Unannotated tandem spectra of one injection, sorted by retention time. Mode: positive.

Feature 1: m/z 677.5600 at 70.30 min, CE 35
#mass	Relative intensity
659.7744	1.00
548.4352	0.34
577.1581	0.29
497.3734	0.21
583.5466	0.18
641.2236	0.17
672.0529	0.16
563.5052	0.13
341.1884	0.12
578.6625	0.09
363.1509	0.07
589.5338	0.06

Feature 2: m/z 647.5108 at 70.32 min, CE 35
#mass	Relative intensity
184.0603	1.00
629.3508	0.80
525.2830	0.33
527.2291	0.20
394.3198	0.20
611.1536	0.20
282.1990	0.14
425.4803	0.10
311.1342	0.07
587.0287	0.06

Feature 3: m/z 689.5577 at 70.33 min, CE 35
#mass	Relative intensity
673.7576	1.00
672.6776	0.60
300.3662	0.38
387.3772	0.33
395.4717	0.33
405.2147	0.21
655.4993	0.16
545.6306	0.15
654.7966	0.15
559.6152	0.14
301.2907	0.13
432.1050	0.13
647.2903	0.13
494.1363	0.12
645.8602	0.11
627.3118	0.09
295.9025	0.08
550.7061	0.08
624.8187	0.08
633.8528	0.07
512.6011	0.07
469.3016	0.06
556.7726	0.06
611.5123	0.05
575.4310	0.05

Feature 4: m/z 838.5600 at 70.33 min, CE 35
#mass	Relative intensity
653.5104	1.00
740.7687	0.06
827.7615	0.05
539.0599	0.05
705.8943	0.04
795.7062	0.04
754.1970	0.04
784.6555	0.03
625.2936	0.02
295.2973	0.02
819.3049	0.02
802.5153	0.02
748.0349	0.02

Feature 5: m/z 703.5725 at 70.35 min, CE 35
#mass	Relative intensity
685.5347	1.00
686.6875	0.54
626.4452	0.15
599.5901	0.06
447.1427	0.05
502.4557	0.05
329.4038	0.04
669.8116	0.04
563.5707	0.03
526.4086	0.03
569.4310	0.02
697.0721	0.02

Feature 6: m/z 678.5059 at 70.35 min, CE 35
#mass	Relative intensity
656.7787	1.00
551.3022	0.49
621.4905	0.44
450.7113	0.28
422.8362	0.26
661.4898	0.23
606.6561	0.22
523.1531	0.22
341.3238	0.21
507.2205	0.18
662.5132	0.18
496.4934	0.09
520.4782	0.08

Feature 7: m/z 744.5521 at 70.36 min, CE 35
#mass	Relative intensity
603.6058	1.00
726.5433	0.06

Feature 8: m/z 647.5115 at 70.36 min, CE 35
#mass	Relative intensity
184.0271	1.00
629.3984	0.99
608.5952	0.30
588.2482	0.19
637.3427	0.16
637.9576	0.15
565.0490	0.15
617.1215	0.13
300.7543	0.11
451.2964	0.10
603.2603	0.10
636.7043	0.10
370.2340	0.08
183.0983	0.07
630.0187	0.07
417.9785	0.07
452.1061	0.07
612.6542	0.07
477.0193	0.06
280.2257	0.06
514.1838	0.06
610.0378	0.06
439.3726	0.05
611.1716	0.04
580.3006	0.04
582.8504	0.04
282.2108	0.03
360.8163	0.02

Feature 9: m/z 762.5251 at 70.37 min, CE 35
#mass	Relative intensity
577.4333	1.00
505.8946	0.11
726.0473	0.09
712.3456	0.08
425.2108	0.06
743.9202	0.04
664.8317	0.03
498.3666	0.03
575.1006	0.03

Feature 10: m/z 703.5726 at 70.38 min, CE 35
#mass	Relative intensity
685.5770	1.00
626.6745	0.13
347.1067	0.04
578.7619	0.03
648.2416	0.03
684.3117	0.03
687.2903	0.03
605.2482	0.03
339.2011	0.02
365.2283	0.02

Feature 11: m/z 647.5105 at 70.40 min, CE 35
#mass	Relative intensity
183.9123	1.00
573.2106	0.30
609.4096	0.30
611.7256	0.25
629.4827	0.25
475.2646	0.21
399.1536	0.20
527.1597	0.18
433.4130	0.18
452.0087	0.15
559.5419	0.15
287.2475	0.10
531.2144	0.08
283.0097	0.06
405.0334	0.06

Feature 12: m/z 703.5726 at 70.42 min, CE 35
#mass	Relative intensity
685.5737	1.00
520.8961	0.08
671.4089	0.05
673.0670	0.05
562.5764	0.04
684.9472	0.04
447.5344	0.03

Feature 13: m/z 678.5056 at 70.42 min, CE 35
#mass	Relative intensity
661.3753	1.00
469.5686	0.52
648.5181	0.42
496.5631	0.24
353.3479	0.23
477.6508	0.20
530.9367	0.20
609.2849	0.20
622.3048	0.16
569.6385	0.16
445.3116	0.14
595.4643	0.14
511.3162	0.14
662.0967	0.13
635.8061	0.13
656.1360	0.12
631.6323	0.11
361.6788	0.08
468.4719	0.06
450.6547	0.06
580.9211	0.06
315.2885	0.06
643.1042	0.06
539.7029	0.04
471.8710	0.03

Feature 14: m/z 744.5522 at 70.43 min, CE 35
#mass	Relative intensity
603.5515	1.00
715.4949	0.04
717.6035	0.03
727.1686	0.02

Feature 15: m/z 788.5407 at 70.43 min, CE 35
#mass	Relative intensity
604.6519	1.00
603.5923	0.26
710.1945	0.06
753.5606	0.04
771.5427	0.04
698.6426	0.03
677.8337	0.02

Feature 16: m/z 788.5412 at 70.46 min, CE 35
#mass	Relative intensity
603.5766	1.00
602.8847	0.06
626.5168	0.04
770.2599	0.03

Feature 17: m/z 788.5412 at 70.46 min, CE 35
#mass	Relative intensity
604.5898	1.00
603.6744	0.47
745.8739	0.04
525.1375	0.03
770.3440	0.03
519.5282	0.02
435.4189	0.02
509.6943	0.02

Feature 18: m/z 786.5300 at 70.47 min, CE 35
#mass	Relative intensity
601.5873	1.00
768.2700	0.05
527.3630	0.04
610.5342	0.03
688.5260	0.03
634.4609	0.03
622.5591	0.02
629.8365	0.02
725.6591	0.02

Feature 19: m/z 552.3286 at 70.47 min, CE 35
#mass	Relative intensity
534.3012	1.00
518.3890	0.62
516.3157	0.32
542.4890	0.10
394.2689	0.10
184.1019	0.09
461.9286	0.05
391.4269	0.04
535.4352	0.04
538.0557	0.03
495.3884	0.02
452.3515	0.02
383.4029	0.02
436.9147	0.02
434.2637	0.02

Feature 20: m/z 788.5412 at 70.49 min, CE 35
#mass	Relative intensity
604.6391	1.00
603.5580	0.34
772.0229	0.07
630.0156	0.03
753.4306	0.03
504.4884	0.02
628.8193	0.02

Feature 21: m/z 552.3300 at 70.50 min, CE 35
#mass	Relative intensity
534.3409	1.00
518.4109	0.66
516.4232	0.29
184.0822	0.07
498.3837	0.06
299.1320	0.05
434.2579	0.04
391.3037	0.04
394.1561	0.04
542.5367	0.04
537.8996	0.04
543.4315	0.03
523.5378	0.03
461.8112	0.03
464.3345	0.02
270.0420	0.02
450.0029	0.02
371.2056	0.02

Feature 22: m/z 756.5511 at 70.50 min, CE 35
#mass	Relative intensity
743.2330	1.00
737.9685	0.77
516.5405	0.68
571.4180	0.57
413.1735	0.37
569.5750	0.34
243.0804	0.31
720.8922	0.30
658.8272	0.27
631.3853	0.26
473.3907	0.21
500.6057	0.20
692.3974	0.19

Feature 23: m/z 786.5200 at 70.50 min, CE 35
#mass	Relative intensity
601.4929	1.00
768.5472	0.06
766.8223	0.03
560.6923	0.02
484.6700	0.02
341.3338	0.02

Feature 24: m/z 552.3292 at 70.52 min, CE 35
#mass	Relative intensity
534.3969	1.00
518.3277	0.64
516.2997	0.32
394.2339	0.09
498.4048	0.07
533.1409	0.04
184.1416	0.04
391.4559	0.03
535.1999	0.03
524.5109	0.02
431.0918	0.02
489.2383	0.02

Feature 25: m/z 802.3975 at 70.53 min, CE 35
#mass	Relative intensity
556.3458	1.00
784.3911	0.70
766.2278	0.39
466.1798	0.17
604.2546	0.13
783.6564	0.13
586.1230	0.12
430.0340	0.09
622.1793	0.09
477.9536	0.08
337.2287	0.07
748.2054	0.07
765.5386	0.05
640.2109	0.05
268.0973	0.05
617.1089	0.04
730.3098	0.04
787.5144	0.04
448.0555	0.03
756.4214	0.03
770.5600	0.03
568.5056	0.03
726.8284	0.02
427.7672	0.02
755.2087	0.02

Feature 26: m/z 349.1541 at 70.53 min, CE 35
#mass	Relative intensity
232.1368	1.00
317.2345	0.22
188.0976	0.14
331.1853	0.06

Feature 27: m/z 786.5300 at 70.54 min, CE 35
#mass	Relative intensity
601.5569	1.00
705.7347	0.16
768.5330	0.06
780.7905	0.05
771.9890	0.04
755.1933	0.03
675.8732	0.03
600.5959	0.03
606.2251	0.02

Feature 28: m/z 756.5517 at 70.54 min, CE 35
#mass	Relative intensity
737.9366	1.00
669.8859	0.87
737.0524	0.67
585.7278	0.38
593.3107	0.19
712.6749	0.17
642.6171	0.14
572.9821	0.14
676.0774	0.13
476.1006	0.13
455.8691	0.12
618.9031	0.11
494.4965	0.06

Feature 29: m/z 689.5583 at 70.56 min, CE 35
#mass	Relative intensity
671.5827	1.00
528.3618	0.07
404.9915	0.05
610.0963	0.05
449.5329	0.03
544.9433	0.03
347.1202	0.03
573.0478	0.03
612.8144	0.02
653.4560	0.02
567.0078	0.02
657.7289	0.02

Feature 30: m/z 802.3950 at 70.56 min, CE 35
#mass	Relative intensity
784.1787	1.00
556.2615	0.85
766.3439	0.43
586.3223	0.27
604.1531	0.20
466.0184	0.10
765.2505	0.09
448.1296	0.09
337.3114	0.08
616.5674	0.08
286.0686	0.07
756.5491	0.07
250.0827	0.07
674.6553	0.06
478.0759	0.05
758.0890	0.04
690.4702	0.03
268.1306	0.03
697.3961	0.02
733.7434	0.02
557.4321	0.02
517.9207	0.02
640.2787	0.02

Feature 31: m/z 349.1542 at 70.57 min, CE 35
#mass	Relative intensity
232.1310	1.00
317.0839	0.23
188.0514	0.14
316.2386	0.07
331.2351	0.07
291.3645	0.02

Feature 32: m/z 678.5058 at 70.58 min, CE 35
#mass	Relative intensity
576.0124	1.00
670.8042	0.78
662.1801	0.75
591.4128	0.58
359.1885	0.49
606.3981	0.48
620.4785	0.46
662.8353	0.36
564.1342	0.33
563.5063	0.24
415.2836	0.24
364.3352	0.17

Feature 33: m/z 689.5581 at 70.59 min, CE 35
#mass	Relative intensity
671.5247	1.00
612.2658	0.11
670.8773	0.09
509.3970	0.08
561.2497	0.06
653.5289	0.05
628.0240	0.05
569.4470	0.05
633.6149	0.04
526.8168	0.04
553.9228	0.03
428.8034	0.03
488.5897	0.03
646.3669	0.03
542.0932	0.03
395.2523	0.03
350.3079	0.03
352.7638	0.03
506.3505	0.03
414.2397	0.03
527.4305	0.02
600.4927	0.02

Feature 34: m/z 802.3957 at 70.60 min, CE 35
#mass	Relative intensity
784.2877	1.00
556.2242	0.76
766.2333	0.65
586.2885	0.17
783.6650	0.15
466.1849	0.12
748.2559	0.12
478.1074	0.11
448.0576	0.11
604.3070	0.10
337.3933	0.10
518.1465	0.07
622.1814	0.05
756.4803	0.05
639.8748	0.03
616.6191	0.03
750.0826	0.02
538.4725	0.02

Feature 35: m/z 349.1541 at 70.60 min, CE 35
#mass	Relative intensity
232.1225	1.00
188.0680	0.20
317.2584	0.19
331.3112	0.07
332.1742	0.03

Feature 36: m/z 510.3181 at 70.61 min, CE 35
#mass	Relative intensity
492.5525	1.00
184.0859	0.16
491.8350	0.11
493.3859	0.04
471.1670	0.03
372.3736	0.03
406.2364	0.03
452.3033	0.03
332.9907	0.02
500.9217	0.02
461.6777	0.02
337.2490	0.02

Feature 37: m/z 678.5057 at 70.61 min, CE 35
#mass	Relative intensity
662.0281	1.00
274.7946	0.87
365.3889	0.66
518.7279	0.35
319.3194	0.35
495.4224	0.29
634.3145	0.24
431.4606	0.24
469.2868	0.22
471.3439	0.15

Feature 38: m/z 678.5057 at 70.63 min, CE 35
#mass	Relative intensity
648.5275	1.00
498.3452	0.55
450.3650	0.53
379.8916	0.45
660.9805	0.42
579.8917	0.27
604.9437	0.18

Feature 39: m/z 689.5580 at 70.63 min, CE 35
#mass	Relative intensity
671.4081	1.00
601.8531	0.12
680.0438	0.11
627.5289	0.09
581.3460	0.09
607.9497	0.08
640.2343	0.07
332.1562	0.06
678.2995	0.05
574.6060	0.05
672.0414	0.05
653.4728	0.05
654.1375	0.04
612.4631	0.04
503.3708	0.03
506.4193	0.03
643.2207	0.02
265.7292	0.02
646.4310	0.02
464.4894	0.02

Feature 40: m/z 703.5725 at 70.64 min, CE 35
#mass	Relative intensity
686.6028	1.00
687.6456	0.44
300.3602	0.12
560.9224	0.05
436.4414	0.05
515.1154	0.05
644.3386	0.05
662.2510	0.04
676.2900	0.04
596.6043	0.04
520.8580	0.04
543.5496	0.03
673.3155	0.03
607.4767	0.02
397.2216	0.02
289.9781	0.02

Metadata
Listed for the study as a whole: food metagenome, blank sample
Acquired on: LTQ-FT (Thermo Fisher Scientific)
Sample: food: Bread; organism: food metagenome
Data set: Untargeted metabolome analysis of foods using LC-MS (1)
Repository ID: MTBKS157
